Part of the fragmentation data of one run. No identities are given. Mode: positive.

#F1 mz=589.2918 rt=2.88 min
productMz: [83.048, 332.154, 345.131, 347.177, 348.178, 349.172, 350.166, 360.150, 365.189, 366.193, 375.171, 376.174, 378.160, 379.167, 393.184, 394.187, 411.193, 412.196, 453.208, 465.245, 483.249, 493.238, 494.235, 511.246, 512.250, 529.258, 530.260, 571.266]
ab: [17, 7, 7, 11, 6, 5, 10, 16, 30, 7, 20, 6, 22, 6, 100, 29, 52, 15, 5, 9, 13, 14, 6, 26, 10, 16, 6, 6]

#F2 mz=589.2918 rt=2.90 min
productMz: [55.055, 83.049, 307.151, 317.134, 318.137, 319.144, 331.144, 332.154, 333.159, 334.164, 335.143, 336.148, 345.129, 346.132, 347.178, 349.157, 350.164, 351.169, 359.143, 360.148, 361.156, 363.136, 365.187, 375.173, 378.159, 379.162, 393.186, 394.186]
ab: [67, 100, 16, 35, 22, 21, 20, 63, 40, 16, 35, 16, 67, 27, 31, 15, 27, 17, 15, 70, 26, 38, 22, 18, 45, 14, 54, 24]

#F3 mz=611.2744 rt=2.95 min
productMz: [83.048, 97.076, 309.162, 321.157, 337.191, 345.125, 347.175, 350.165, 360.156, 363.146, 365.190, 366.193, 375.170, 378.158, 379.169, 393.184, 394.187, 411.194, 511.245, 512.249, 533.229, 534.235, 535.233, 551.241, 552.244, 552.363, 553.247, 593.248]
ab: [5, 5, 3, 3, 3, 3, 7, 7, 3, 3, 15, 3, 8, 20, 4, 40, 10, 4, 20, 7, 100, 29, 7, 42, 22, 3, 4, 5]

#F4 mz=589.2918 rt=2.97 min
productMz: [55.055, 59.062, 83.049, 105.066, 317.133, 323.143, 332.161, 333.166, 337.187, 345.127, 347.178, 348.178, 349.146, 349.179, 350.164, 351.176, 360.149, 361.159, 363.137, 365.189, 375.175, 376.172, 378.160, 379.173, 383.197, 393.182, 394.184, 411.205]
ab: [9, 12, 47, 10, 11, 12, 22, 21, 13, 24, 20, 12, 15, 12, 24, 14, 43, 24, 18, 27, 24, 10, 44, 16, 10, 100, 40, 16]

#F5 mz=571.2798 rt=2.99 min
productMz: [55.052, 59.062, 83.048, 105.067, 297.106, 332.151, 345.128, 347.184, 348.189, 360.148, 361.149, 365.179, 375.173, 375.326, 376.178, 378.157, 393.188, 394.192, 411.190, 465.225, 475.235, 493.240, 494.236, 497.229, 511.243, 512.258, 553.263, 554.253]
ab: [4, 49, 21, 5, 15, 4, 10, 6, 4, 76, 14, 4, 100, 6, 21, 6, 22, 7, 4, 5, 8, 13, 8, 4, 8, 5, 9, 5]

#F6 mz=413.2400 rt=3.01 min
productMz: [59.063, 91.052, 93.071, 97.069, 119.085, 120.081, 135.078, 135.116, 161.090, 189.104, 201.083, 229.113, 239.028, 243.101, 245.117, 247.131, 307.205, 309.181, 324.208, 325.214, 326.218, 326.338, 327.220, 329.106, 351.237, 357.128, 371.145, 395.227]
ab: [3, 3, 4, 4, 31, 2, 4, 7, 3, 3, 3, 3, 5, 4, 3, 3, 2, 4, 13, 100, 23, 2, 4, 2, 2, 3, 12, 3]

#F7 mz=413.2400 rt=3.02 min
productMz: [93.069, 105.069, 107.084, 109.099, 119.085, 123.076, 133.098, 135.074, 135.114, 159.118, 161.099, 173.094, 185.012, 185.095, 189.082, 191.108, 203.142, 225.123, 229.121, 247.131, 309.184, 324.206, 325.216, 325.379, 326.218, 327.227, 395.211, 413.240]
ab: [8, 5, 8, 7, 43, 7, 4, 9, 5, 4, 5, 8, 5, 6, 4, 7, 5, 4, 11, 7, 8, 14, 100, 4, 25, 5, 4, 7]

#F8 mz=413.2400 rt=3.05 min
productMz: [98.077, 119.085, 119.145, 121.099, 124.082, 133.104, 135.121, 169.099, 189.096, 229.123, 231.139, 239.016, 243.102, 247.133, 281.185, 283.016, 309.174, 324.205, 325.213, 325.364, 326.111, 326.220, 326.327, 327.220, 357.132, 371.144, 395.218, 397.231]
ab: [3, 35, 2, 2, 5, 4, 4, 2, 3, 2, 2, 7, 3, 5, 2, 4, 3, 13, 100, 5, 3, 21, 2, 3, 2, 4, 3, 8]

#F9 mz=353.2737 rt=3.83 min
productMz: [57.974, 71.047, 104.982, 113.096, 116.885, 121.098, 128.948, 137.085, 146.104, 149.135, 170.082, 174.948, 175.169, 187.956, 200.990, 207.982, 209.165, 210.163, 232.954, 233.286, 245.193, 261.210, 276.928, 291.952, 308.275, 336.330, 337.284, 353.271]
ab: [10, 14, 22, 25, 11, 16, 34, 11, 14, 17, 11, 13, 11, 16, 21, 12, 37, 20, 19, 10, 11, 19, 27, 11, 11, 16, 13, 100]

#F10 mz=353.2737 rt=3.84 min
productMz: [66.004, 72.052, 72.076, 85.998, 95.092, 113.093, 121.094, 133.088, 140.005, 142.926, 147.807, 149.120, 149.150, 159.111, 163.149, 172.942, 173.124, 181.154, 184.225, 188.899, 203.096, 209.137, 209.200, 219.207, 226.080, 234.949, 241.184, 307.198]
ab: [14, 48, 16, 14, 13, 52, 29, 32, 30, 14, 17, 19, 17, 18, 14, 14, 18, 100, 20, 19, 21, 31, 13, 20, 22, 35, 13, 13]

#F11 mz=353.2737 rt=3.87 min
productMz: [55.016, 58.079, 60.040, 70.890, 97.070, 111.047, 111.087, 123.109, 125.053, 150.067, 152.981, 153.040, 173.138, 175.101, 181.156, 198.950, 199.108, 206.059, 209.147, 209.251, 229.951, 260.319, 281.984, 303.224, 311.954]
ab: [40, 63, 39, 26, 80, 63, 44, 34, 84, 60, 64, 47, 80, 29, 91, 49, 44, 32, 100, 25, 27, 26, 37, 59, 30]

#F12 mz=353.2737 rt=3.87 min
productMz: [57.069, 59.063, 67.053, 69.067, 71.053, 71.889, 76.997, 77.021, 95.082, 95.107, 97.061, 135.161, 137.121, 139.105, 153.831, 158.045, 167.139, 169.034, 175.138, 186.055, 186.147, 190.158, 221.190, 232.892, 234.172, 235.206, 295.876, 311.254]
ab: [25, 17, 61, 18, 100, 15, 83, 26, 56, 22, 24, 17, 19, 23, 18, 17, 30, 17, 24, 18, 30, 21, 17, 39, 16, 24, 15, 22]

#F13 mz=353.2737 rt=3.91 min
productMz: [57.068, 59.060, 62.990, 69.068, 71.045, 85.064, 87.891, 97.067, 107.079, 122.946, 125.089, 149.122, 154.934, 157.864, 172.882, 180.091, 182.966, 186.109, 186.144, 198.108, 214.205, 217.198, 221.172, 225.192, 225.956, 228.274, 335.251, 338.803]
ab: [34, 42, 21, 53, 45, 100, 18, 39, 54, 17, 56, 43, 59, 19, 22, 23, 18, 19, 20, 27, 95, 19, 37, 17, 19, 19, 17, 19]

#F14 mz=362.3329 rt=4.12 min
productMz: [57.069, 59.033, 70.064, 71.087, 76.997, 88.075, 102.089, 104.988, 114.092, 132.101, 133.106, 146.114, 146.167, 147.124, 212.233, 212.263, 232.885, 234.987, 238.250, 247.922, 256.263, 257.268, 300.289, 300.745, 300.931, 301.294, 302.280, 344.301]
ab: [6, 2, 10, 1, 2, 3, 2, 3, 2, 13, 4, 7, 1, 1, 2, 1, 3, 3, 3, 2, 13, 2, 100, 1, 2, 18, 3, 3]

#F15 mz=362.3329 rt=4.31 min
productMz: [70.060, 86.088, 88.082, 102.088, 104.989, 109.095, 200.963, 205.114, 232.935, 234.991, 236.190, 256.263, 256.719, 257.257, 257.299, 272.986, 286.897, 300.287, 330.304, 344.311, 344.361]
ab: [5, 8, 8, 11, 17, 5, 6, 5, 7, 18, 6, 100, 5, 21, 10, 11, 9, 15, 5, 26, 7]

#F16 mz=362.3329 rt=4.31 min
productMz: [57.073, 59.064, 67.057, 70.061, 76.999, 88.076, 89.066, 89.086, 102.091, 102.139, 103.098, 104.988, 146.115, 185.089, 190.146, 208.096, 212.231, 218.993, 256.262, 256.742, 257.035, 257.266, 258.001, 300.288, 301.295, 344.315, 345.308, 360.343]
ab: [3, 2, 2, 9, 4, 18, 4, 2, 7, 1, 3, 3, 4, 2, 2, 2, 3, 2, 100, 2, 1, 21, 1, 15, 2, 16, 1, 3]

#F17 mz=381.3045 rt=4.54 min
productMz: [62.909, 75.110, 76.994, 86.963, 90.065, 121.107, 162.989, 172.978, 195.156, 222.198, 229.187, 231.738, 231.765, 242.210, 251.082, 260.929, 264.892, 287.206, 288.873, 294.948, 329.820, 351.822, 351.941, 372.750, 375.190]
ab: [23, 36, 84, 25, 37, 100, 22, 40, 21, 23, 24, 22, 23, 26, 21, 66, 31, 36, 21, 30, 23, 21, 22, 22, 24]

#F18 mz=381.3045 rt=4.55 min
productMz: [52.916, 76.999, 77.036, 127.160, 131.008, 132.942, 211.973, 224.935, 228.904, 228.943, 242.907, 262.118, 296.700, 299.180, 299.220, 308.258]
ab: [12, 100, 10, 10, 10, 11, 10, 22, 11, 11, 9, 10, 10, 10, 13, 21]

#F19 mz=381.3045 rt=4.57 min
productMz: [59.060, 61.930, 76.997, 128.061, 131.003, 138.873, 149.009, 168.991, 175.092, 187.172, 198.774, 200.190, 213.001, 213.025, 216.861, 225.132, 250.908, 261.097, 262.958, 274.960, 294.967, 333.059, 336.276, 345.322, 363.177, 363.242, 377.840, 381.299]
ab: [8, 3, 13, 5, 8, 3, 3, 3, 3, 5, 3, 3, 5, 5, 3, 4, 4, 3, 6, 4, 5, 7, 6, 3, 5, 4, 5, 100]

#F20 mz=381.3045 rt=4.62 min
productMz: [55.061, 62.977, 76.997, 77.037, 77.069, 81.068, 87.065, 123.166, 143.078, 143.101, 148.100, 150.955, 176.904, 177.010, 183.067, 185.821, 188.906, 192.857, 233.883, 236.116, 244.043, 292.148, 309.223, 338.883, 360.178, 365.180]
ab: [16, 21, 100, 15, 14, 14, 13, 15, 39, 30, 36, 17, 21, 11, 12, 15, 99, 12, 18, 34, 40, 13, 13, 14, 11, 25]

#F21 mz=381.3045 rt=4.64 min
productMz: [62.988, 111.928, 175.973, 209.907, 227.013, 230.934, 246.111, 260.922, 277.236, 280.963, 297.268, 299.686, 301.975, 340.786, 356.854]
ab: [30, 22, 48, 20, 54, 60, 100, 70, 20, 22, 20, 21, 20, 20, 21]

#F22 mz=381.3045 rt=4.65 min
productMz: [77.002, 77.028, 91.082, 104.126, 159.004, 162.961, 170.845, 170.966, 171.030, 182.788, 183.082, 198.895, 203.118, 206.917, 206.954, 208.869, 235.199, 235.252, 273.124, 307.069, 341.199, 349.707, 372.839]
ab: [100, 25, 14, 19, 16, 15, 19, 51, 17, 15, 14, 27, 14, 29, 16, 24, 80, 14, 13, 13, 15, 15, 14]

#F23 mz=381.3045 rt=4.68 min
productMz: [76.995, 77.015, 81.064, 84.041, 107.087, 150.954, 151.106, 167.183, 179.097, 180.942, 190.839, 206.941, 209.083, 210.196, 220.934, 236.045, 244.932, 251.952, 274.929, 276.290, 288.218, 290.098, 306.176, 343.759, 345.877, 346.752, 378.743]
ab: [32, 15, 46, 18, 49, 14, 51, 10, 17, 100, 11, 19, 11, 15, 21, 10, 20, 19, 11, 22, 12, 14, 12, 11, 12, 12, 11]

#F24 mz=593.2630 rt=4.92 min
productMz: [337.193, 393.191, 394.197, 420.432, 484.947, 511.238, 512.251, 517.191, 533.229, 533.417, 533.507, 533.713, 533.858, 534.124, 534.228, 534.383, 534.466, 535.119, 535.233, 535.812]
ab: [2, 6, 3, 2, 2, 21, 9, 2, 100, 4, 2, 2, 3, 3, 39, 2, 2, 2, 7, 2]

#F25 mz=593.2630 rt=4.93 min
productMz: [347.169, 350.157, 361.154, 365.184, 366.190, 375.001, 375.169, 378.158, 393.185, 394.190, 394.282, 511.243, 511.378, 512.246, 513.255, 533.228, 533.575, 533.659, 533.747, 533.869, 534.030, 534.230, 534.413, 534.551, 534.814, 534.905, 535.232, 535.323]
ab: [1, 1, 3, 2, 2, 1, 2, 4, 15, 7, 2, 20, 2, 5, 2, 100, 3, 2, 2, 2, 1, 35, 2, 3, 1, 2, 6, 1]

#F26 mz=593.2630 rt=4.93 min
productMz: [282.139, 310.927, 332.166, 335.137, 345.129, 346.130, 347.175, 349.168, 350.159, 360.151, 361.153, 363.133, 364.176, 365.182, 366.185, 375.166, 378.159, 393.184, 394.187, 511.246, 512.259, 533.230, 533.385, 533.492, 534.232, 534.403, 535.231, 535.295]
ab: [3, 3, 4, 3, 6, 2, 6, 2, 8, 5, 3, 5, 4, 10, 3, 5, 16, 47, 10, 16, 8, 100, 5, 3, 45, 3, 6, 2]

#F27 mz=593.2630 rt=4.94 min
productMz: [83.048, 307.139, 317.124, 321.166, 322.170, 323.156, 332.148, 335.163, 337.186, 345.126, 346.123, 347.171, 349.158, 350.163, 351.161, 360.149, 361.157, 363.133, 364.157, 365.184, 375.172, 378.162, 379.165, 393.181, 394.189, 511.247, 533.225, 535.235]
ab: [10, 14, 13, 23, 24, 13, 28, 13, 16, 70, 16, 30, 15, 72, 16, 31, 25, 59, 17, 48, 28, 100, 34, 55, 19, 10, 48, 12]

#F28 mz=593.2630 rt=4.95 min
productMz: [378.161, 393.196, 394.199, 511.243, 512.256, 533.229, 533.438, 533.652, 533.835, 534.159, 534.231, 534.390, 534.985, 535.235, 535.331, 535.480, 536.130]
ab: [2, 5, 2, 9, 8, 100, 4, 2, 2, 2, 24, 3, 2, 4, 2, 2, 2]

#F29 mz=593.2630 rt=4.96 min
productMz: [350.160, 365.185, 375.175, 378.156, 393.184, 393.291, 394.188, 511.246, 511.405, 512.248, 512.311, 513.248, 533.229, 533.526, 533.611, 533.699, 533.959, 534.231, 534.486, 534.532, 534.672, 534.768, 535.238, 535.317, 593.255]
ab: [1, 2, 2, 4, 13, 1, 4, 17, 1, 7, 2, 1, 100, 2, 1, 2, 1, 33, 1, 1, 1, 2, 7, 1, 38]

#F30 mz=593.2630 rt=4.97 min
productMz: [83.049, 321.155, 322.171, 337.181, 345.132, 346.126, 347.182, 349.165, 350.163, 351.161, 360.148, 361.150, 363.137, 364.158, 365.185, 365.254, 366.185, 375.166, 378.161, 379.167, 393.185, 394.188, 511.250, 512.244, 533.229, 534.230, 534.342, 535.237]
ab: [3, 3, 4, 3, 6, 3, 3, 3, 7, 3, 9, 3, 8, 5, 13, 3, 5, 6, 20, 7, 45, 12, 17, 7, 100, 41, 5, 6]

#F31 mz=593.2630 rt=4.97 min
productMz: [83.047, 306.136, 307.153, 317.120, 321.162, 322.168, 332.152, 335.142, 337.192, 345.124, 346.123, 347.175, 349.156, 350.165, 351.169, 360.148, 363.136, 364.166, 365.189, 366.189, 375.174, 378.160, 379.164, 393.181, 394.190, 511.241, 533.228, 534.228]
ab: [31, 17, 14, 18, 25, 20, 35, 30, 20, 76, 19, 41, 29, 53, 28, 53, 47, 20, 60, 16, 18, 100, 42, 82, 25, 16, 50, 31]

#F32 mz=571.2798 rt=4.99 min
productMz: [55.055, 83.049, 84.054, 105.071, 297.133, 318.140, 319.143, 332.155, 333.150, 336.149, 345.127, 346.133, 347.171, 348.170, 350.158, 359.142, 360.149, 360.299, 361.152, 362.168, 363.176, 365.170, 366.188, 375.172, 376.176, 376.227, 393.176, 475.226]
ab: [8, 32, 3, 3, 3, 2, 2, 8, 3, 3, 33, 9, 11, 5, 3, 6, 100, 4, 24, 3, 3, 3, 3, 36, 14, 4, 3, 4]

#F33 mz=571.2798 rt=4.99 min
productMz: [55.056, 56.062, 83.050, 84.055, 105.069, 297.129, 317.133, 318.137, 321.115, 331.130, 332.154, 333.148, 337.166, 343.145, 345.126, 345.265, 346.130, 347.152, 348.153, 349.146, 359.147, 360.148, 361.151, 362.159, 363.160, 365.149, 375.171, 395.164]
ab: [41, 5, 61, 4, 5, 4, 19, 8, 5, 6, 21, 8, 4, 10, 100, 5, 29, 11, 4, 3, 16, 93, 25, 5, 3, 6, 10, 4]

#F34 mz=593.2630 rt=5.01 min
productMz: [393.175, 511.255, 512.251, 533.228, 533.479, 533.546, 534.234, 534.454, 535.240]
ab: [8, 14, 9, 100, 3, 3, 31, 3, 9]

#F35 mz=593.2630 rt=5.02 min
productMz: [347.180, 360.145, 363.138, 365.181, 378.156, 379.155, 393.182, 393.296, 394.194, 395.188, 511.244, 511.423, 512.254, 513.248, 533.229, 533.519, 533.631, 533.754, 533.797, 534.107, 534.233, 534.409, 534.505, 534.572, 534.675, 534.897, 535.240, 535.341]
ab: [1, 1, 1, 2, 2, 1, 15, 1, 3, 1, 24, 1, 6, 2, 100, 2, 2, 2, 2, 2, 35, 2, 2, 1, 1, 1, 7, 2]

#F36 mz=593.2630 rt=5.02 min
productMz: [309.171, 321.155, 332.150, 337.188, 338.188, 345.125, 347.166, 348.184, 350.177, 360.151, 361.154, 363.134, 364.174, 365.182, 366.198, 375.169, 376.171, 378.157, 379.162, 393.182, 394.188, 511.249, 512.250, 533.229, 533.425, 533.492, 534.235, 535.234]
ab: [4, 3, 4, 3, 4, 10, 6, 3, 3, 8, 3, 7, 4, 13, 6, 6, 3, 21, 7, 47, 9, 18, 8, 100, 5, 3, 50, 8]

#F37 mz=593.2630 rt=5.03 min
productMz: [83.049, 321.169, 322.158, 323.147, 324.140, 332.154, 333.156, 337.181, 345.126, 346.130, 347.172, 348.175, 349.154, 350.169, 351.167, 360.152, 361.153, 363.135, 364.160, 365.193, 366.191, 375.174, 378.160, 379.163, 393.183, 394.192, 533.235, 534.226]
ab: [19, 16, 11, 14, 9, 22, 10, 14, 47, 17, 26, 11, 25, 53, 19, 38, 19, 42, 11, 41, 14, 15, 100, 22, 62, 17, 47, 18]

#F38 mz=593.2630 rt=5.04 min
productMz: [76.999, 353.146, 365.191, 393.180, 394.183, 511.243, 512.251, 533.228, 533.471, 533.520, 533.596, 533.850, 534.234, 534.356, 534.448, 535.232, 535.682, 591.486]
ab: [2, 3, 5, 10, 5, 9, 5, 100, 3, 3, 3, 3, 39, 5, 3, 6, 3, 4]

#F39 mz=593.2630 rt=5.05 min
productMz: [360.147, 363.149, 365.195, 375.173, 378.156, 378.197, 379.158, 393.183, 394.188, 395.181, 493.216, 511.245, 512.250, 513.248, 533.230, 533.511, 533.595, 533.708, 533.754, 533.810, 534.053, 534.232, 534.492, 534.659, 534.855, 535.232, 535.348, 535.415]
ab: [2, 2, 2, 2, 5, 2, 1, 13, 5, 1, 1, 17, 8, 2, 100, 3, 2, 1, 1, 1, 1, 38, 2, 1, 1, 7, 1, 1]

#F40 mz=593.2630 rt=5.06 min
productMz: [321.163, 337.189, 345.128, 347.175, 348.170, 349.157, 350.164, 351.124, 360.147, 363.157, 364.158, 365.182, 366.188, 375.173, 378.158, 379.164, 393.184, 394.190, 511.240, 512.254, 513.257, 533.230, 533.401, 533.563, 534.232, 534.344, 534.398, 535.253]
ab: [3, 3, 8, 5, 3, 4, 8, 3, 7, 3, 4, 15, 4, 5, 21, 5, 38, 13, 15, 8, 3, 100, 4, 3, 35, 4, 3, 5]

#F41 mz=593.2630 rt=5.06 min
productMz: [83.050, 307.142, 321.174, 323.142, 332.151, 335.148, 336.165, 337.182, 345.127, 346.132, 347.174, 349.154, 350.164, 351.175, 352.139, 360.149, 361.158, 363.138, 364.157, 365.185, 366.191, 375.173, 378.159, 379.163, 393.180, 533.229, 534.237, 535.228]
ab: [23, 15, 15, 24, 27, 23, 16, 14, 71, 26, 23, 33, 55, 14, 16, 40, 19, 54, 26, 61, 18, 28, 100, 33, 73, 68, 25, 13]

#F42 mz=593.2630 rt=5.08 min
productMz: [197.049, 393.187, 418.973, 511.246, 512.238, 533.228, 533.410, 533.779, 533.938, 534.133, 534.235, 534.374, 534.445, 535.229, 591.492, 591.720]
ab: [3, 7, 2, 17, 3, 100, 7, 2, 3, 3, 33, 3, 2, 9, 4, 3]

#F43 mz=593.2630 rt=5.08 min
productMz: [345.113, 350.168, 360.151, 362.161, 365.192, 375.166, 378.158, 393.184, 393.370, 394.182, 511.251, 512.253, 513.259, 533.227, 533.571, 533.691, 533.828, 533.977, 534.064, 534.231, 534.351, 534.445, 534.666, 534.853, 535.230, 535.666, 536.258]
ab: [2, 2, 1, 1, 3, 2, 4, 13, 1, 4, 15, 9, 3, 100, 1, 1, 1, 2, 1, 30, 3, 2, 1, 1, 7, 1, 1]

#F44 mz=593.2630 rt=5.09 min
productMz: [55.055, 83.053, 307.150, 309.160, 321.161, 332.153, 345.122, 347.173, 350.161, 360.147, 361.169, 363.136, 364.164, 365.193, 366.201, 375.172, 378.162, 379.164, 393.180, 394.185, 395.188, 511.240, 512.248, 533.228, 533.635, 534.226, 534.387, 535.245]
ab: [4, 3, 3, 4, 4, 3, 5, 5, 6, 12, 3, 7, 5, 12, 7, 5, 29, 11, 52, 12, 4, 24, 10, 100, 4, 46, 3, 10]

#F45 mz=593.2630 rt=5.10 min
productMz: [76.999, 83.048, 306.132, 307.143, 321.151, 322.157, 323.135, 332.157, 335.160, 337.182, 345.131, 346.137, 347.174, 348.182, 349.147, 350.169, 351.155, 360.144, 361.162, 363.138, 364.139, 365.187, 375.176, 378.161, 379.170, 393.187, 394.201, 533.225]
ab: [17, 24, 20, 40, 25, 22, 16, 47, 24, 19, 56, 32, 70, 28, 32, 56, 25, 61, 39, 76, 34, 65, 22, 100, 55, 69, 17, 80]

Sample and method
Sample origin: Sarcandra glabra
Acquired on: 6520B Q-TOF LC/MS
Preparation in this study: Purified compound standards analysed by LC-MS/MS on an Agilent 6520B Q-TOF in positive ion mode.
Material: lindenane sesquiterpenoid standard, formula C35H40O8
Run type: standard
Data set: Lindenane sesquiterpenoids from Sarcandra glabra
